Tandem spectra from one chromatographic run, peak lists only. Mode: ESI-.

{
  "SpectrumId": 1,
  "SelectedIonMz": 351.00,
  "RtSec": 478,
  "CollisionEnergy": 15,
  "masses": [273.1119,124.0066,258.0877,275.0917,242.0569,123.0445,257.0820,241.0849,275.1271,277.1433,239.0674,271.1559,151.0387,240.0782,223.0978,278.0483,176.0208,252.0077,273.1350,273.1691,191.0744,274.1118],
  "heights": [100,50,50,42,30,23,18,17,17,15,15,14,14,12,11,10,9,9,9,9,9,9]
}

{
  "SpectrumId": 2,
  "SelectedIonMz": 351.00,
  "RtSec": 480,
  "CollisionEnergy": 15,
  "masses": [273.1128,258.0889,273.0761,275.0920,113.0242,124.0086,275.1288,123.0453,174.1226,242.0582,273.1702,151.0395,124.0047,173.0621,257.1176,277.1432,173.1202,257.0824,259.0907,336.1305,239.0696,157.0655],
  "heights": [100,90,50,45,42,35,29,25,25,24,22,22,22,21,21,20,20,20,19,19,17,16]
}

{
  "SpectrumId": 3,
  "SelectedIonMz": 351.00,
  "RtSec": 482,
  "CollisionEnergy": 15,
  "masses": [124.0070,173.1180,273.1130,113.0241,174.1206,258.0892,275.1297,273.0721,175.0242,275.0897,273.0800,123.0442,340.0961,277.1422,257.1155,271.0990,102.9865,114.0268,337.0364,295.0940,278.0554,176.0294],
  "heights": [100,87,86,86,68,67,61,39,34,32,32,31,22,21,20,18,18,17,17,17,16,16]
}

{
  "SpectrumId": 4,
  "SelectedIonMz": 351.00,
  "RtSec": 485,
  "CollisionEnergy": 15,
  "masses": [273.0758,124.0075,275.1290,123.0449,273.1130,275.0934,179.0707,196.1177,173.1206,223.0978,340.0925,274.0795,238.1284,102.9854,151.0406,126.0914,258.0898,174.1195,237.1246,275.1222,332.1641,149.0235],
  "heights": [100,33,24,24,20,18,16,14,13,12,12,12,12,11,10,10,9,9,9,9,8,8]
}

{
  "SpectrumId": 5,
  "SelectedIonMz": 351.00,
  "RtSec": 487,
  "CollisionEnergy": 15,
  "masses": [273.0773,124.0075,340.0959,196.1176,123.0449,275.1270,273.1139,274.0804,191.0740,163.0399,258.1021,205.0511,222.0451,325.0712,179.0704,113.0243,238.1295,135.0451,121.0308,195.1140,151.0418,106.9805],
  "heights": [100,33,32,23,22,19,19,17,14,13,13,12,10,10,9,9,8,8,8,8,8,7]
}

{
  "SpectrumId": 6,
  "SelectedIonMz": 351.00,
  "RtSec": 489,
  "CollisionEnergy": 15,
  "masses": [273.0760,124.0068,113.0247,275.0417,227.0373,275.0930,106.9794,325.0764,340.0946,273.1164,274.0798,125.0103,338.0851,273.1241,273.1104,281.0818,275.1291,123.0443,309.1491,152.0593,109.0301,322.1134],
  "heights": [100,44,36,31,24,23,23,22,19,19,18,16,15,15,13,13,12,11,11,10,10,10]
}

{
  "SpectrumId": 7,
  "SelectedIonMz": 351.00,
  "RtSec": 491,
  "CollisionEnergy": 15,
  "masses": [340.0940,144.0819,124.0071,273.0757,159.0445,188.0725,227.0383,296.1068,178.0884,340.1032,222.0575,125.0252,106.9810,214.0318,275.1264,123.0446,149.0229,333.2045,325.0722,109.0663,295.0981,135.0462],
  "heights": [100,98,89,87,60,56,55,48,47,47,43,37,36,36,35,34,31,31,30,29,29,28]
}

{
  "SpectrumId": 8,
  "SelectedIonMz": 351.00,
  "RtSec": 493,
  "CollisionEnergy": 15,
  "masses": [273.0770,340.0956,294.0800,311.0822,124.0075,109.0665,188.0713,159.0432,283.0875,162.0236,304.1313,165.0545,273.1245,339.0872,123.0459,271.0941,310.0727,273.1100,275.1316,267.0595,144.0833,332.1958],
  "heights": [100,91,48,47,41,38,38,32,27,26,26,25,24,24,22,22,22,22,21,21,20,20]
}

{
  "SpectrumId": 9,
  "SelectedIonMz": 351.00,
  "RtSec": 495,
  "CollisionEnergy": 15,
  "masses": [294.0807,124.0074,311.0826,273.0779,266.0505,267.0577,282.0797,275.1653,283.0872,109.0651,340.0928,308.0984,310.0754,273.1155,106.9805,333.2085,325.0787,163.0397,258.0960,292.0643,162.0925,273.1236],
  "heights": [100,44,37,34,31,28,27,25,22,16,15,15,14,13,11,10,8,8,7,7,7,7]
}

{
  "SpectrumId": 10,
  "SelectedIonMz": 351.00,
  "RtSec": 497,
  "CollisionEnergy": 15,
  "masses": [294.0801,282.0802,311.0838,106.9806,162.0917,266.0487,310.0753,283.0887,267.0584,273.0768,273.1130,295.0857,267.0538,124.0078,177.0551,312.0890,292.0681,309.1491,288.1608,123.0450,308.0949,192.1005],
  "heights": [100,51,47,37,34,27,26,25,23,22,16,16,15,15,12,12,11,11,10,10,10,9]
}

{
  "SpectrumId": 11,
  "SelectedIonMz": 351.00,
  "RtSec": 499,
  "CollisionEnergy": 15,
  "masses": [294.0802,311.0831,282.0806,267.0564,266.0513,283.0876,273.1136,106.9799,310.0737,124.0069,162.0927,113.0262,273.0751,295.0804,292.0652,289.1803,290.1751,288.1602,296.0601,273.1884,245.1029,273.0833],
  "heights": [100,48,23,22,22,21,14,13,13,11,8,8,8,8,7,6,5,5,5,5,5,5]
}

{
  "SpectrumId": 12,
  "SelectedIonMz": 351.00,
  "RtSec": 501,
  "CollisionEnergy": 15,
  "masses": [294.0792,283.0874,311.0822,266.0497,273.0767,282.0806,267.0559,106.9805,310.0753,124.0085,273.1106,289.1777,271.1683,273.1862,135.0811,204.9810,179.0721,272.1713,164.0212,177.0553,295.0840,292.0647],
  "heights": [100,53,44,30,26,26,20,19,19,17,16,16,13,13,12,11,9,7,7,7,7,6]
}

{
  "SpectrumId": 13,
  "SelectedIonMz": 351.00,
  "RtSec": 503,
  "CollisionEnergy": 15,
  "masses": [294.0810,175.0402,311.0841,273.1844,283.0858,273.0757,267.0575,221.0897,124.0070,106.9805,310.6801,266.0459,179.0701,271.1709,306.1002,289.1864,307.1291,175.0230,275.1318,119.0627,214.1699,273.1112],
  "heights": [100,86,62,45,41,38,25,23,22,21,20,19,18,17,16,15,15,15,14,14,14,13]
}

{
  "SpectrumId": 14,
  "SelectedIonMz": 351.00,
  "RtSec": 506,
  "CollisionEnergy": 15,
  "masses": [175.0400,273.0764,179.0723,264.1364,135.0822,289.2202,273.1124,147.0449,294.0771,250.1583,291.1960,275.1598,106.9817,247.1347,283.0807,124.0119,267.1621,137.0962,164.0466,311.0848,307.1893,282.0779],
  "heights": [100,68,63,51,49,44,33,33,33,31,26,24,24,23,22,21,21,20,19,18,17,17]
}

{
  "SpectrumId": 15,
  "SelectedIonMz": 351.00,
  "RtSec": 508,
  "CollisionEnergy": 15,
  "masses": [124.0079,273.0771,179.0711,135.0816,231.1410,332.1502,164.0493,289.2131,294.0824,304.2010,258.0551,250.1555,289.1805,275.0049,187.0227,273.1212,221.1534,182.0797,263.1323,273.1111,263.1648,225.1095],
  "heights": [100,93,88,52,47,45,42,36,32,32,31,31,28,27,26,25,25,24,23,22,20,20]
}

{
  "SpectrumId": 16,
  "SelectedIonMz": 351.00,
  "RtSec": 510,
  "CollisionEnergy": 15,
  "masses": [273.0766,312.1417,332.1964,179.0707,135.0815,273.1136,124.0078,101.0259,325.2364,225.1133,271.1002,123.0455,235.1711,258.0550,135.0546,161.0607,243.0299,309.1734,231.0190,162.0321,332.1531,175.1104],
  "heights": [100,45,44,41,41,39,35,31,26,25,22,20,19,17,17,17,16,16,16,16,15,15]
}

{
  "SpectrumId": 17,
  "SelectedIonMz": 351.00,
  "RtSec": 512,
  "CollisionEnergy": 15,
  "masses": [273.0776,273.1093,258.0505,124.0077,271.1023,289.2155,259.0590,179.0731,304.2080,274.1883,258.0898,124.0116,274.0797,147.0468,281.1232,273.1704,285.1850,135.0593,225.1116,251.1862,101.0239,250.1509],
  "heights": [100,63,56,52,51,44,38,33,33,33,29,28,27,27,25,25,25,22,22,21,20,20]
}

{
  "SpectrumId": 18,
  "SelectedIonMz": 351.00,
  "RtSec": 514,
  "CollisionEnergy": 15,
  "masses": [258.0538,289.2161,175.0402,273.0782,273.1131,275.1658,124.0088,179.0722,258.0875,231.1719,273.1310,189.1275,274.1096,308.1977,113.0235,281.1159,309.1736,123.0458,333.1967,270.1931,226.1335,337.1786],
  "heights": [100,97,82,81,68,49,46,43,36,31,30,25,24,24,23,23,22,20,20,20,20,20]
}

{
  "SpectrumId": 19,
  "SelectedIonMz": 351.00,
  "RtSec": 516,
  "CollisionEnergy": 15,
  "masses": [273.1138,273.0752,289.2172,175.0396,258.0544,258.0894,307.1927,271.0992,113.0264,275.0081,272.1073,123.0448,175.0267,275.1623,274.0787,307.1864,333.2089,124.0091,122.0366,153.0571,128.0365,271.1128],
  "heights": [100,95,88,79,72,56,51,37,27,25,21,20,20,20,20,19,19,18,17,17,17,16]
}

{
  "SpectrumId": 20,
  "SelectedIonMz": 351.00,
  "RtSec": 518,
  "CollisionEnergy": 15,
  "masses": [273.0771,273.1126,258.0540,124.0073,274.0781,275.0076,147.0456,289.2196,271.0962,273.1839,243.0322,296.0618,274.1142,123.0447,291.1961,333.2080,244.1422,195.0506,182.0810,123.0105,334.2110,322.0754],
  "heights": [100,60,38,25,23,23,22,20,19,18,17,15,14,13,11,11,9,9,9,8,8,7]
}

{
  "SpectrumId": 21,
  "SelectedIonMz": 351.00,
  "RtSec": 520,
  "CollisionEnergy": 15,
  "masses": [273.0778,258.0528,273.1142,124.0073,271.0977,275.1656,275.0044,274.0815,290.1865,258.0906,106.9806,296.0581,195.0477,141.0011,271.1678,136.0169,243.0292,123.0085,307.1225,271.1339,124.0164,180.0251],
  "heights": [100,49,38,27,23,16,16,16,13,10,9,9,8,8,8,8,8,7,7,6,6,6]
}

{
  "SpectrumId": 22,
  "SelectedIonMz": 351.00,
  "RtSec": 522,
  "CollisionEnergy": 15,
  "masses": [273.0770,333.2083,258.0533,273.1115,273.1859,274.0799,271.0979,275.0068,124.0070,275.1675,195.0495,334.2113,271.1341,179.0715,256.0756,271.1716,290.0276,258.0887,289.2181,106.9812,274.1891,231.1771],
  "heights": [100,35,31,22,20,19,18,18,15,14,12,12,9,7,7,7,6,6,6,6,5,5]
}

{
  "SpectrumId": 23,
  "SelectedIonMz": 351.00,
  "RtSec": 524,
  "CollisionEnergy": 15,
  "masses": [273.0774,275.1653,136.0170,271.0972,333.2071,275.0045,274.0824,195.0492,258.0528,273.1132,273.1248,124.0079,180.0254,294.0813,290.0297,271.1061,123.0069,274.0750,149.0608,256.0769,273.1512,273.1780],
  "heights": [100,30,19,17,13,13,11,10,9,8,8,8,7,7,7,6,6,5,5,4,4,4]
}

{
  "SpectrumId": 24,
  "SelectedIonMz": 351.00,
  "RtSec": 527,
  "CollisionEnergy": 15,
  "masses": [273.0768,273.1865,136.0168,274.0807,333.2070,123.0081,124.0167,258.0526,349.1999,108.0213,291.1973,294.0817,275.1671,340.0935,274.1891,273.1257,334.2102,109.0294,275.0898,271.1699,271.0971,287.2019],
  "heights": [100,17,15,13,13,11,7,6,5,5,5,4,3,3,3,2,2,2,2,2,2,2]
}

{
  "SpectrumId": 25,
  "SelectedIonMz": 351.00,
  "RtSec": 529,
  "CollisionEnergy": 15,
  "masses": [273.0771,274.0812,136.0166,123.0088,294.0809,273.1855,108.0212,124.0167,333.2070,258.0527,311.0855,283.0888,291.1958,273.1136,273.1479,340.0958,271.0625,274.1912,282.0802,310.0778,124.0064,349.1985],
  "heights": [100,15,10,9,8,7,6,5,5,4,4,2,2,2,2,2,2,2,2,2,2,1]
}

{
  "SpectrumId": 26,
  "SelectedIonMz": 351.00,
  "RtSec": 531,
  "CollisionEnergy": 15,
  "masses": [273.0770,294.0811,274.0808,273.1858,136.0166,340.0946,123.0094,124.0076,311.0844,258.0535,291.1991,283.0890,296.0603,108.0213,249.1526,282.0800,273.1120,266.0510,106.9805,310.0770,273.1482,283.0535],
  "heights": [100,16,15,15,12,9,8,6,6,5,4,4,4,4,4,4,4,3,3,3,3,3]
}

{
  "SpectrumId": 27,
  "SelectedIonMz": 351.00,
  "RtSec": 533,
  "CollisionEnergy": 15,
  "masses": [273.0773,340.0957,294.0825,273.1863,124.0075,311.0828,274.0810,136.0165,123.0096,310.0757,296.0609,333.2057,294.0767,258.0526,282.0830,108.0217,106.9810,291.1968,124.0169,325.0730,273.1163,273.1491],
  "heights": [100,19,17,15,12,11,11,11,8,7,7,7,6,6,6,5,5,4,4,4,4,4]
}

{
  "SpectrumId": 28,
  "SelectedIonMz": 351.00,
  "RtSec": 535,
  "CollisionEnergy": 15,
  "masses": [273.0772,294.0808,124.0073,311.0841,136.0172,123.0092,296.0599,340.0966,333.2076,332.1953,273.1884,254.0496,106.9804,273.1133,274.0803,310.0766,314.1835,124.0176,258.0532,283.0533,325.0723,302.1839],
  "heights": [100,26,15,13,12,12,12,12,11,11,11,10,10,10,10,9,7,7,7,6,5,4]
}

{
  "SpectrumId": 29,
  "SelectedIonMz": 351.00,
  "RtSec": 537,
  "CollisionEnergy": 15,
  "masses": [273.0771,254.0497,294.0795,124.0070,255.0569,273.1146,333.2083,311.0847,258.0532,293.1743,283.0878,280.0638,296.0613,274.0807,321.2091,281.0710,310.0749,123.0091,267.0574,124.0163,106.9810,273.1844],
  "heights": [100,32,24,21,20,18,16,15,13,13,12,12,10,10,10,9,8,7,7,6,6,6]
}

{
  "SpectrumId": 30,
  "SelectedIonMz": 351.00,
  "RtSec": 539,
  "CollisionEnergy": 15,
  "masses": [273.0759,254.0489,124.0070,323.1867,335.1868,281.0718,255.0569,280.0652,294.0803,274.0811,314.1842,292.0645,333.2085,297.1278,273.1134,273.1524,310.0777,306.2180,266.0506,336.1871,275.1291,271.0969],
  "heights": [100,40,29,27,25,23,20,20,17,16,13,13,12,11,11,10,9,9,8,8,7,7]
}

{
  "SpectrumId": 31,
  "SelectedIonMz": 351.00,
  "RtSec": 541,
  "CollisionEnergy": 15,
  "masses": [273.0773,280.0661,254.0498,255.0584,294.0802,124.0075,292.0641,332.1922,304.2013,280.0712,106.9813,275.1272,314.1833,136.0178,335.1865,333.2062,321.2080,281.0719,323.1861,281.0799,274.0798,109.0291],
  "heights": [100,39,37,34,34,34,32,24,23,21,21,20,20,19,19,19,18,18,17,16,15,14]
}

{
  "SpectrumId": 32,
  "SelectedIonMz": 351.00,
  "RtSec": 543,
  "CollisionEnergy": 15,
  "masses": [273.0772,304.1994,124.0071,292.0651,281.0731,294.0811,280.0648,291.1980,273.1854,254.0494,221.0619,274.0846,292.2033,332.1992,255.0592,271.0603,109.0291,333.2095,274.1866,321.2085,121.0295,292.0729],
  "heights": [100,77,43,35,34,25,22,20,17,15,15,14,13,13,12,12,12,11,10,10,10,10]
}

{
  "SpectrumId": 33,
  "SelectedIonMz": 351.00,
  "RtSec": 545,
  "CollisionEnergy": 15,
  "masses": [304.2002,273.0778,305.2036,273.1891,333.2080,281.0731,275.1688,275.1625,292.0643,250.1523,294.0758,294.0833,106.9813,280.0645,254.0507,124.0069,257.1543,276.1694,274.1900,307.1928,258.0513,296.0589],
  "heights": [100,57,23,16,15,14,13,11,11,10,9,9,8,7,7,6,6,6,6,6,5,5]
}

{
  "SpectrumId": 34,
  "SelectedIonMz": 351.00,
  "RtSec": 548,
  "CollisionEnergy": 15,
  "masses": [304.2006,273.0772,124.0075,309.1319,271.0596,294.0817,333.2072,283.0503,275.1627,307.1914,139.0384,275.0599,254.0481,274.0773,296.0616,271.0978,268.0645,273.1845,273.1136,275.0539,280.0668,275.1257],
  "heights": [100,93,65,36,35,34,34,29,27,26,21,21,19,19,18,17,17,16,16,16,15,15]
}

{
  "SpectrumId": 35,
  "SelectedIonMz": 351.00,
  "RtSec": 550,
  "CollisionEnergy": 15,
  "masses": [124.0073,273.1855,273.0759,333.2068,223.0387,249.1498,284.1761,181.0294,273.1136,291.1997,307.1918,223.0775,271.0959,294.0823,278.0475,274.0803,304.2002,281.1537,309.2054,296.0565,283.1701,139.0393],
  "heights": [100,64,49,48,31,29,27,26,25,24,23,20,19,18,18,17,17,16,15,15,15,14]
}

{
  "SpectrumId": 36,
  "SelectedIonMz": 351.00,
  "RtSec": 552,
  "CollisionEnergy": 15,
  "masses": [124.0073,333.2077,273.0782,273.1859,223.0397,334.2115,294.0815,181.0292,283.1692,271.0970,139.0401,273.1139,274.1881,225.0938,291.1953,284.1788,106.9822,274.0811,271.0613,229.0356,113.0245,107.0517],
  "heights": [100,79,59,56,34,26,24,23,21,21,21,21,17,15,15,14,14,13,12,11,10,10]
}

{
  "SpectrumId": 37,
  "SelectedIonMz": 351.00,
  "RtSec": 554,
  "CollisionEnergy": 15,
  "masses": [124.0076,333.2072,273.0735,225.0927,181.0297,271.0975,273.0808,273.1136,273.1834,309.1368,223.0385,271.1347,139.0395,183.0304,271.0632,229.0340,271.1554,113.0241,109.0291,243.0300,284.1783,122.0381],
  "heights": [100,42,42,35,33,33,32,26,26,25,24,22,21,21,20,19,18,17,16,16,15,13]
}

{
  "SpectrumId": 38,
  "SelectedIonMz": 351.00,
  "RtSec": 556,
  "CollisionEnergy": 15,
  "masses": [221.0619,184.0050,124.0074,273.0775,273.1143,181.0302,102.9859,139.0395,333.2087,222.0637,271.0980,183.0298,155.0905,309.1326,291.1996,141.9961,223.0564,289.2222,223.0389,275.0586,235.1348,271.0636],
  "heights": [100,45,27,21,19,18,15,14,14,13,13,12,11,10,10,8,8,8,8,8,8,7]
}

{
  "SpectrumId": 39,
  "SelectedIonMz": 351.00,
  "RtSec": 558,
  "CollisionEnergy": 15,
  "masses": [221.0619,184.0049,102.9854,273.1124,222.0648,273.0785,309.1334,271.1556,271.0625,271.1014,271.2046,124.0073,139.0417,271.1339,304.2005,241.0537,271.0932,183.0292,229.0340,215.1078,229.1252,288.2047],
  "heights": [100,49,24,13,10,10,10,9,8,8,8,8,7,6,6,5,5,5,5,4,4,4]
}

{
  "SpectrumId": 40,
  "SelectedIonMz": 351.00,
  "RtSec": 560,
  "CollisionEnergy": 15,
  "masses": [271.2085,221.0622,315.1967,333.2068,273.1137,272.2103,184.0040,229.1242,124.0085,273.0748,271.1310,271.0595,189.1282,102.9849,190.1305,189.1326,271.1556,184.0084,235.1344,317.2087,289.2159,141.0010],
  "heights": [100,46,34,30,28,24,22,20,19,17,16,15,13,12,11,11,11,10,10,10,9,9]
}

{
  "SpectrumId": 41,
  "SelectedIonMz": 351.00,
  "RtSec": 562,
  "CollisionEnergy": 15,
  "masses": [273.1133,271.2059,271.0973,241.0506,271.1336,271.0595,271.1036,273.0790,289.2179,333.2061,289.2115,235.1349,272.2104,221.0614,139.0408,274.1154,229.1230,283.0951,315.1964,189.1307,272.1003,304.2029],
  "heights": [100,97,73,58,44,35,33,33,27,24,23,23,22,20,20,20,19,19,19,19,18,18]
}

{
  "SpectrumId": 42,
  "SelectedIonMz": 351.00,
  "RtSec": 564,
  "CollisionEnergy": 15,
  "masses": [271.0975,304.2006,241.0504,273.1136,256.0747,271.1338,273.0763,213.0550,229.1227,303.1975,305.1983,309.2223,291.1981,257.0773,294.0822,178.1234,290.2215,276.2057,274.1879,306.2129,309.1848,271.0627],
  "heights": [100,77,64,50,37,33,22,20,17,15,14,14,14,13,11,11,10,10,9,9,8,8]
}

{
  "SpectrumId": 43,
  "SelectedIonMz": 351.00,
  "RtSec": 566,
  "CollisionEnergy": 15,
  "masses": [271.0977,241.0504,273.1121,256.0745,271.1336,304.2000,242.0520,175.0764,213.0572,272.1012,271.0596,257.0782,271.1564,305.2016,124.0080,273.0753,273.1518,195.0429,185.0596,272.1385,280.0640,184.0039],
  "heights": [100,92,75,68,34,32,22,22,17,15,14,14,14,12,11,10,10,9,9,9,8,8]
}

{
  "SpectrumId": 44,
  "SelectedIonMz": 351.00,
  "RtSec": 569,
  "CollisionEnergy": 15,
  "masses": [241.0511,271.0980,256.0743,273.1128,242.0545,213.0547,229.1247,272.1005,257.0765,223.0406,271.1296,333.2045,271.1361,195.0453,224.0484,306.2160,275.1287,280.0653,149.0612,271.0653,124.0080,273.1489],
  "heights": [100,98,77,54,25,22,19,16,11,11,10,9,9,9,8,8,7,7,7,6,6,6]
}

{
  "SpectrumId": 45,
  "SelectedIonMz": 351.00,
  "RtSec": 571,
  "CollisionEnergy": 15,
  "masses": [271.0977,241.0511,256.0748,273.1136,213.0560,242.0547,272.1024,229.1244,257.0774,272.0964,280.0663,307.1895,274.1143,273.1542,294.0795,223.0370,124.0068,315.0899,307.2300,254.0491,288.2120,151.0791],
  "heights": [100,63,55,33,13,9,8,8,7,7,6,6,5,5,5,5,5,4,4,4,3,3]
}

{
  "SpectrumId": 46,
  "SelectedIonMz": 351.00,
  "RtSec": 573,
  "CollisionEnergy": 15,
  "masses": [241.0515,271.0975,256.0738,273.1126,272.1006,213.0535,242.0527,280.0685,257.0764,229.1218,271.1350,106.9809,258.0873,295.0853,186.0535,306.2154,122.0384,291.1997,307.1995,288.2094,289.2183,267.0614],
  "heights": [100,80,53,34,17,13,10,8,8,7,7,6,6,6,6,6,6,5,5,5,5,5]
}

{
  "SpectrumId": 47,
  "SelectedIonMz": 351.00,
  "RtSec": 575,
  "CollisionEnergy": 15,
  "masses": [271.0983,241.0498,256.0739,307.2275,272.1016,242.0560,273.1154,186.0549,213.0551,225.0930,256.0823,109.0311,294.0803,175.0792,229.1225,273.0198,258.0907,161.0645,179.1449,116.9277,139.0528,200.9874],
  "heights": [100,77,62,34,29,27,25,20,16,16,15,13,12,11,11,10,10,9,9,9,9,9]
}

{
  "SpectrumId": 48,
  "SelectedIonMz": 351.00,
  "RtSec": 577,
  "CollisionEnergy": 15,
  "masses": [271.0963,273.1139,241.0549,256.0723,333.2050,270.0756,242.0567,122.0394,272.1019,271.0777,294.0782,291.2001,258.0847,307.2290,306.2120,285.1125,229.1239,255.0620,257.0793,274.1151,151.0759,275.0580],
  "heights": [100,79,63,60,40,39,34,26,26,24,21,19,19,18,17,17,17,16,15,14,14,14]
}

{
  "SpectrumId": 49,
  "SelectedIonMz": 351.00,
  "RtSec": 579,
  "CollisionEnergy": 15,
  "masses": [231.0352,271.1001,333.2067,256.0732,151.0771,270.0777,274.1174,214.1012,275.1367,273.1123,149.0607,291.2062,295.0935,294.0828,272.0994,213.0580,271.0608,307.2287,117.0201,255.0549,195.0542,273.0455],
  "heights": [100,90,73,64,63,55,54,51,41,39,38,37,37,36,35,35,35,33,33,32,31,31]
}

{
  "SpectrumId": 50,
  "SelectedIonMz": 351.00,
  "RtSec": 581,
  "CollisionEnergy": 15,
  "masses": [333.2092,332.1931,231.0326,307.2311,271.0988,273.0804,151.0759,333.2025,306.2181,263.1632,235.1333,149.0611,258.0867,271.0648,273.1125,241.0500,305.2156,139.0409,186.0547,150.0968,332.7459,270.1196],
  "heights": [100,71,51,49,49,46,43,43,41,37,36,35,29,26,25,24,22,22,21,21,21,21]
}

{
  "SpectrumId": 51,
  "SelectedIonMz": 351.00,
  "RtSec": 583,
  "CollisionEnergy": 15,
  "masses": [151.0749,304.2074,306.2146,304.1971,231.0302,231.0352,271.0622,333.2063,256.0759,116.9286,262.1869,271.1011,124.0069,273.1144,254.0526,150.0633,255.0534,218.1659,183.0536,273.0752,295.0856,283.1360],
  "heights": [100,80,72,65,65,64,64,45,41,39,37,36,34,32,31,30,30,27,26,25,24,24]
}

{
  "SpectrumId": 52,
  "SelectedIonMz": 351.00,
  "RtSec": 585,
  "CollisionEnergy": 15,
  "masses": [304.2011,231.0322,151.0765,254.0503,303.1970,213.0622,273.0763,309.2422,151.0809,116.9290,124.0068,271.0983,231.0404,294.0808,305.1962,271.0647,149.0609,231.0158,139.0383,307.1899,305.2032,312.0894],
  "heights": [100,68,52,30,26,23,20,19,19,18,16,16,16,14,14,14,14,14,13,12,12,12]
}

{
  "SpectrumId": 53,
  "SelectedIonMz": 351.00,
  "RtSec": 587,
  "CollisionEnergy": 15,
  "masses": [231.0345,151.0776,271.0973,255.0572,254.0474,149.0594,273.1180,116.9272,109.0305,213.0578,306.2137,309.1918,311.1410,311.1316,232.0374,152.0794,307.1164,229.0201,280.0457,340.0988,256.0321,288.1622],
  "heights": [100,97,34,27,24,22,17,14,14,13,13,13,13,12,12,11,11,11,11,11,10,10]
}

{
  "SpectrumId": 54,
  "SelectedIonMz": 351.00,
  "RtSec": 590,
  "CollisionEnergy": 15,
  "masses": [231.0329,151.0774,116.9285,254.0466,106.9804,271.0971,273.1123,233.0337,272.0996,214.0359,124.0068,233.0259,255.0589,271.0619,232.0380,152.0815,213.0583,179.1027,149.0603,310.1483,253.0557,307.1895],
  "heights": [100,74,28,20,17,10,10,9,8,8,8,7,7,7,7,7,7,6,6,6,5,5]
}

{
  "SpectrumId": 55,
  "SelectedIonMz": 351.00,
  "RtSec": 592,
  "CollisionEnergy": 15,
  "masses": [231.0338,151.0762,254.0510,271.0962,241.0513,255.0625,256.0783,192.1850,273.1130,271.0243,256.0731,255.0541,152.0784,272.9825,124.0080,232.0369,150.0638,179.1462,287.1650,271.1313,265.1445,127.1133],
  "heights": [100,82,26,20,11,11,10,8,8,7,6,6,6,6,6,6,5,5,5,5,4,4]
}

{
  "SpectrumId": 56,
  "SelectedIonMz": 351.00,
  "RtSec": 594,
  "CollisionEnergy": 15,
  "masses": [231.0337,151.0766,271.0996,151.0809,263.2033,232.0365,241.0528,213.0964,309.1342,265.1335,256.0804,275.1291,122.0375,273.1097,273.0766,293.0625,163.0776,124.0089,212.0508,271.2284,271.1388,287.2028],
  "heights": [100,56,34,19,14,11,10,10,10,9,8,7,7,7,6,6,6,5,4,4,4,4]
}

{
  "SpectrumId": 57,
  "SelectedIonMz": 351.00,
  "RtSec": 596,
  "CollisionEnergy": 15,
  "masses": [231.0344,151.0765,271.0964,284.1762,256.0738,283.1683,283.1758,241.0500,241.0777,139.0393,272.1006,232.0362,281.1553,149.0620,152.0794,273.1078,255.0597,233.0272,284.1838,269.0894,293.0615,109.0340],
  "heights": [100,83,17,16,10,10,10,10,7,7,7,7,6,6,5,5,5,5,4,4,4,4]
}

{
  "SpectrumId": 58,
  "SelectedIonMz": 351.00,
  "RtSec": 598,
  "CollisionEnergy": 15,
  "masses": [151.0768,231.0327,241.0506,271.0988,152.0784,256.0731,233.0282,284.1765,232.0371,271.0635,272.1007,139.0387,256.0788,305.2019,307.2353,309.1308,122.0363,122.0403,316.0186,227.1038,244.7562,321.9998],
  "heights": [100,76,21,19,11,11,7,5,5,4,3,3,3,3,3,2,2,2,2,2,2,2]
}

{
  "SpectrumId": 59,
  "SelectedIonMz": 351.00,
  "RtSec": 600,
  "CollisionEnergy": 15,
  "masses": [231.0339,151.0768,271.0966,241.0509,152.0797,323.0384,256.0728,232.0367,324.0418,139.0388,257.0750,283.1304,242.0557,124.0078,272.1019,122.0371,333.2055,272.1175,233.0284,309.1320,226.0646,229.0133],
  "heights": [100,89,25,15,12,12,10,9,5,5,5,4,4,4,4,4,4,4,4,3,3,3]
}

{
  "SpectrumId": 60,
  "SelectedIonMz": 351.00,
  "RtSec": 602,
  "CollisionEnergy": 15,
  "masses": [231.0337,151.0770,256.0744,271.0980,232.0374,241.0513,323.0373,213.0552,294.0016,272.1039,122.0374,273.0780,152.0795,172.0534,242.0522,339.7076,153.0825,204.9577,255.0628,136.9843,229.1171,321.0425],
  "heights": [100,82,21,20,18,18,16,10,9,7,6,6,5,3,3,3,3,3,3,3,3,3]
}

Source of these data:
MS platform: Waters SYNAPT G2-S
